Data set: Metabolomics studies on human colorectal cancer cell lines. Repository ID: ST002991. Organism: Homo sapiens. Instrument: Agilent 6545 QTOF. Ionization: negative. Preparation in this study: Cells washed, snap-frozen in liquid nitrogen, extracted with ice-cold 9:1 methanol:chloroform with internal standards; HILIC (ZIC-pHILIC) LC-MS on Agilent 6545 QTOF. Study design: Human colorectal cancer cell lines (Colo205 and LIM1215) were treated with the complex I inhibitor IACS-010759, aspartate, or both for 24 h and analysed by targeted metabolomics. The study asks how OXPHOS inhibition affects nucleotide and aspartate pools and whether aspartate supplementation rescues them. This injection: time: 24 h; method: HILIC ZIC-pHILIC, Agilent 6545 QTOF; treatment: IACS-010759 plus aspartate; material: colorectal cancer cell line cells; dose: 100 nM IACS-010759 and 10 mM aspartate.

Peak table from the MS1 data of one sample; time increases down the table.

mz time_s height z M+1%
434.099 513 4.6e3 - -
331.002 513 2.2e3 - -
322.098 514 9.6e3 - -
211.097 515 2.1e3 - -
111.017 517 2.5e3 - -
265.148 517 2.4e3 - -
394.997 518 3.9e3 - -
339.221 518 2.6e3 - -
380.904 518 2.1e3 - -
437.237 518 1.0e4 - -
494.995 518 3.0e3 - -
138.019 519 2.6e3 - -
250.980 519 2.5e3 - -
353.101 520 2.6e3 - -
244.118 520 2.6e3 - -
220.126 520 2.1e3 - -
416.111 521 4.0e3 - -
445.224 521 2.0e3 - -
560.899 522 7.2e3 - -
544.992 522 2.7e3 - -
200.020 523 6.1e3 - -
81.046 523 2.1e3 - -
322.098 524 9.8e3 - -
120.053 525 5.1e3 - -
325.205 525 4.9e3 - -
329.114 525 2.1e3 - -
258.941 526 3.4e3 - -
344.046 527 3.8e3 - -
331.001 527 2.3e3 - -
342.025 528 3.1e3 - -
594.988 528 2.1e3 - -
154.037 529 2.8e3 - -
195.005 529 2.2e3 - -
693.971 530 2.1e3 - -
471.967 531 2.8e3 - -
160.062 533 3.8e3 - -
339.220 533 2.6e3 - -
120.053 534 5.3e3 - -
245.004 534 3.5e3 - -
544.993 535 2.9e3 - -
400.078 535 2.8e3 - -
172.975 535 2.8e3 - -
250.978 537 2.6e3 - -
245.918 538 2.4e3 - -
436.087 539 6.3e3 1 26
373.105 541 2.1e3 - -
134.047 541 1.0e4 - -
247.454 542 3.4e3 - -
347.104 542 2.3e3 - -
444.997 543 3.8e3 - -
494.995 543 3.3e3 - -
132.012 544 3.3e3 - -
709.314 544 2.1e3 - -
169.098 545 2.2e3 - -
436.110 545 3.2e3 - -
189.033 545 2.9e3 - -
96.978 545 2.4e3 - -
344.049 546 3.6e3 - -
329.114 546 2.3e3 - -
134.062 547 4.8e3 - -
530.306 547 2.1e3 - -
253.018 549 2.6e3 - -
434.123 550 2.1e3 - -
418.099 551 3.9e3 - -
283.264 552 5.0e3 - -
435.106 552 1.1e4 - -
444.996 552 3.5e3 - -
456.260 553 2.4e3 - -
110.976 554 5.1e3 - -
344.061 554 2.9e3 - -
603.987 554 2.9e3 - -
112.028 556 2.7e3 - -
297.173 556 2.5e3 - -
120.053 556 5.4e3 - -
297.153 556 4.2e3 - -
399.081 556 2.0e3 - -
256.060 557 2.9e3 - -
282.122 557 2.8e3 - -
457.238 557 2.1e3 - -
571.186 558 6.7e3 - -
530.279 558 5.8e3 - -
549.174 558 5.6e3 - -
489.164 558 2.1e3 - -
401.078 558 2.1e3 - -
439.219 558 5.1e3 - -
60.010 558 4.5e3 - -
399.058 558 3.6e3 - -
401.057 558 3.4e3 - -
459.220 558 3.3e3 - -
99.046 558 2.6e3 - -
353.101 558 2.4e3 - -
516.262 559 2.8e3 - -
456.235 560 5.5e3 - -
544.294 560 5.4e3 - -
444.203 560 4.8e3 - -
572.189 560 2.6e3 - -
594.990 560 2.1e3 - -
220.108 560 9.4e3 - -
392.092 560 5.3e3 - -
548.177 560 3.2e3 - -
265.148 560 3.0e3 - -
422.036 560 2.6e3 - -
293.197 560 2.3e3 - -
98.956 560 2.1e3 - -
346.014 560 2.1e3 - -
240.085 561 1.0e4 - -
240.103 561 5.6e3 - -
323.101 561 4.9e3 - -
247.456 561 3.2e3 - -
309.112 561 3.1e3 - -
581.959 561 2.5e3 - -
444.227 561 2.5e3 - -
331.002 561 2.5e3 - -
385.072 561 2.3e3 - -
88.052 562 9.4e3 - -
244.100 562 9.0e3 1 19
304.066 562 2.8e3 - -
104.011 562 5.2e3 - -
244.118 562 4.7e3 - -
226.107 562 2.9e3 - -
60.019 562 2.5e3 - -
393.070 562 2.1e3 - -
282.102 563 6.4e3 - -
243.103 563 2.9e3 - -
211.115 563 2.8e3 - -
321.101 564 6.1e3 - -
226.089 564 4.8e3 - -
342.025 564 3.1e3 - -
282.122 564 2.9e3 - -
481.177 564 2.1e3 - -
392.068 564 9.1e3 - -
459.196 564 6.0e3 - -
262.086 564 2.2e3 - -
86.012 565 9.7e3 - -
530.304 565 2.6e3 - -
471.966 565 2.3e3 - -
467.182 565 2.3e3 - -
436.110 566 3.3e3 - -
84.021 566 3.0e3 - -
391.093 566 2.6e3 - -
416.111 566 3.6e3 - -
558.310 566 3.0e3 - -
549.199 566 2.4e3 - -
262.067 567 5.0e3 - -
233.039 567 3.0e3 - -
444.226 567 2.2e3 - -
211.098 568 5.3e3 - -
544.320 568 2.8e3 - -
278.041 568 2.1e3 - -
120.053 568 4.8e3 - -
394.997 568 4.7e3 - -
250.977 568 2.3e3 - -
444.997 569 3.2e3 - -
456.259 569 2.4e3 - -
344.999 570 3.7e3 - -
344.049 570 3.9e3 - -
164.035 570 2.9e3 - -
459.219 570 2.2e3 - -
139.999 570 2.1e3 - -
339.221 571 2.5e3 - -
144.030 571 2.4e3 - -
352.098 572 9.0e3 1 29
560.899 572 6.7e3 - -
303.080 572 2.3e3 - -
325.205 573 4.6e3 - -
344.040 573 3.9e3 - -
283.103 573 2.9e3 - -
138.000 575 2.2e3 - -
444.997 577 3.7e3 - -
302.064 580 2.5e3 - -
84.951 581 4.1e3 - -
84.963 581 2.6e3 - -
82.966 581 4.7e3 - -
544.993 582 2.4e3 - -
87.007 583 2.1e3 - -
322.098 583 1.0e4 - -
247.455 583 3.2e3 - -
331.001 583 2.7e3 - -
191.018 583 2.1e3 - -
347.104 585 2.3e3 - -
82.954 586 1.1e4 - -
436.111 586 3.0e3 - -
283.082 586 2.6e3 - -
164.034 587 3.1e3 - -
400.079 587 2.2e3 - -
373.083 588 3.3e3 - -
138.000 589 2.0e3 - -
180.038 589 2.8e3 - -
130.065 591 5.7e3 - -
392.093 591 2.8e3 - -
444.997 592 3.5e3 - -
544.991 593 2.5e3 - -
435.106 593 1.0e4 - -
120.053 594 4.7e3 - -
96.978 595 2.5e3 - -
434.123 596 2.3e3 - -
295.002 596 2.7e3 - -
320.895 597 2.6e3 - -
418.099 600 4.3e3 - -
216.088 600 3.5e3 - -
373.104 600 2.1e3 - -
79.958 601 2.9e3 - -
381.004 602 2.1e3 - -
108.020 602 2.1e3 - -
258.940 602 3.4e3 - -
208.025 602 2.2e3 - -
471.967 603 2.3e3 - -
135.045 604 3.3e3 - -
191.017 604 2.2e3 - -
344.041 605 4.4e3 - -
494.995 605 3.0e3 - -
227.111 606 2.3e3 - -
163.040 607 2.2e3 - -
189.034 608 2.8e3 - -
227.092 609 4.5e3 - -
146.061 609 2.9e3 - -
293.197 610 2.2e3 - -
357.931 610 2.1e3 - -
280.903 610 2.3e3 - -
594.989 611 2.3e3 - -
339.221 611 2.2e3 - -
331.001 612 2.9e3 - -
138.001 612 2.1e3 - -
326.031 612 3.9e3 - -
416.111 612 3.9e3 - -
298.913 612 3.1e3 - -
196.045 613 2.8e3 - -
347.103 613 2.5e3 - -
253.018 614 2.5e3 - -
257.924 614 2.3e3 - -
603.986 614 2.8e3 - -
381.003 614 2.7e3 - -
172.062 615 5.1e3 - -
196.028 616 6.1e3 - -
494.995 616 3.2e3 - -
172.077 616 2.6e3 - -
138.019 616 2.5e3 - -
251.057 616 2.2e3 - -
250.976 617 2.5e3 - -
120.053 618 5.8e3 - -
189.034 618 3.0e3 - -
352.098 623 9.0e3 - -
560.899 623 7.1e3 - -
173.109 623 4.9e3 - -
544.991 626 2.4e3 - -
96.982 627 2.5e3 - -
191.017 627 2.0e3 - -
325.205 627 4.2e3 1 28
538.959 627 2.0e3 - -
189.035 628 3.1e3 - -
173.093 629 8.0e3 1 13
231.004 629 4.8e3 - -
281.003 629 4.2e3 - -
336.898 629 3.6e3 - -
339.221 629 2.2e3 - -
220.936 630 2.6e3 - -
372.098 631 2.1e3 - -
112.029 632 2.4e3 - -
411.089 632 2.1e3 - -
389.077 633 2.1e3 - -
180.034 635 3.6e3 - -
526.040 635 2.2e3 - -
326.051 635 2.1e3 - -
416.112 636 3.4e3 - -
283.283 637 2.1e3 - -
352.097 637 8.7e3 1 27
280.903 637 2.6e3 - -
189.032 638 2.9e3 - -
111.019 639 3.3e3 - -
173.957 641 2.3e3 - -
95.993 641 2.1e3 - -
603.987 643 2.8e3 - -
581.958 644 2.4e3 - -
189.038 644 2.3e3 - -
74.036 646 3.1e3 - -
325.205 646 3.1e3 - -
74.025 646 5.6e3 - -
161.065 646 4.0e3 - -
416.111 648 3.5e3 - -
295.002 648 2.2e3 - -
116.048 648 3.6e3 - -
394.998 649 4.5e3 - -
418.098 649 3.5e3 - -
258.940 650 3.1e3 - -
116.036 651 6.4e3 - -
98.025 651 3.9e3 - -
331.001 651 2.7e3 - -
283.283 651 2.1e3 - -
120.053 652 5.9e3 - -
138.019 652 2.9e3 - -
199.037 652 5.9e3 - -
338.058 652 4.4e3 - -
136.937 652 2.3e3 - -
560.899 654 6.9e3 - -
258.079 654 3.7e3 - -
258.099 654 2.4e3 - -
199.055 654 2.8e3 - -
293.196 654 2.4e3 - -
148.049 654 2.1e3 - -
270.995 655 9.3e3 1 17
1108.043 655 2.7e3 - -
239.158 656 4.4e3 - -
380.976 656 3.6e3 - -
192.001 656 3.0e3 - -
133.031 657 3.3e3 - -
211.009 657 3.1e3 - -
87.009 657 3.0e3 - -
269.978 658 4.9e3 - -
98.037 658 2.1e3 - -
391.123 658 2.1e3 - -
72.046 658 2.1e3 - -
189.047 658 5.8e3 - -
352.135 658 5.3e3 - -
488.962 658 2.3e3 - -
204.064 659 6.5e3 - -
221.029 659 6.3e3 - -
445.982 659 3.2e3 - -
96.979 659 3.0e3 - -
807.990 659 2.9e3 - -
90.027 660 1.1e4 - -
192.998 660 1.0e4 - -
114.024 660 7.5e3 - -
289.006 660 5.3e3 - -
90.040 660 5.2e3 - -
114.037 660 4.0e3 - -
310.029 660 2.9e3 - -
271.976 660 2.9e3 - -
147.060 661 7.2e3 - -
135.031 661 3.2e3 - -
193.015 662 5.3e3 - -
272.979 662 2.5e3 - -
116.050 662 2.2e3 - -
138.000 662 2.1e3 - -
92.026 662 2.1e3 - -
338.058 662 4.6e3 1 25
287.989 662 3.4e3 - -
269.998 662 2.8e3 - -
270.035 662 2.7e3 - -
91.029 662 2.6e3 - -
203.104 662 2.6e3 - -
237.143 663 1.1e4 - -
237.005 663 2.4e3 - -
238.127 664 3.6e3 - -
339.038 664 2.4e3 - -
418.099 664 3.8e3 - -
103.055 664 2.7e3 - -
295.003 664 2.6e3 - -
294.982 665 4.1e3 - -
339.201 665 2.6e3 - -
166.072 666 4.0e3 - -
338.037 667 9.6e3 - -
194.989 667 4.0e3 - -
204.082 667 3.1e3 - -
195.006 667 2.3e3 - -
102.056 667 3.2e3 - -
120.053 668 5.5e3 - -
311.188 669 2.7e3 - -
338.058 670 3.9e3 - -
544.992 670 2.7e3 - -
325.205 671 2.7e3 - -
223.039 672 2.1e3 - -
226.083 673 4.9e3 - -
226.103 673 2.4e3 - -
435.106 675 6.4e3 - -
494.994 675 2.7e3 - -
344.999 675 4.5e3 - -
188.043 679 4.9e3 - -
174.093 679 2.4e3 - -
174.077 681 4.2e3 - -
146.966 684 8.9e3 - -
494.995 685 3.0e3 - -
250.977 685 2.3e3 - -
985.001 685 5.3e3 - -
418.099 685 3.2e3 - -
138.941 685 2.6e3 - -
198.971 687 2.5e3 - -
146.980 687 3.9e3 - -
112.029 687 2.2e3 - -
96.990 687 2.1e3 - -
250.979 690 2.0e3 - -
325.205 691 2.1e3 - -
435.106 692 4.6e3 - -
239.064 694 2.4e3 - -
560.900 695 6.8e3 - -
235.972 695 2.7e3 - -
120.053 696 4.6e3 - -
187.042 697 6.1e3 - -
187.061 697 3.6e3 - -
215.064 699 2.9e3 - -
603.988 699 2.8e3 - -
544.990 699 2.3e3 - -
304.052 700 2.1e3 - -
218.086 700 1.1e4 - -
218.104 700 5.2e3 - -
283.163 703 3.8e3 - -
219.089 703 2.1e3 - -
189.037 704 2.1e3 - -
280.078 705 5.0e3 - -
394.998 706 4.5e3 - -
352.098 706 4.2e3 - -
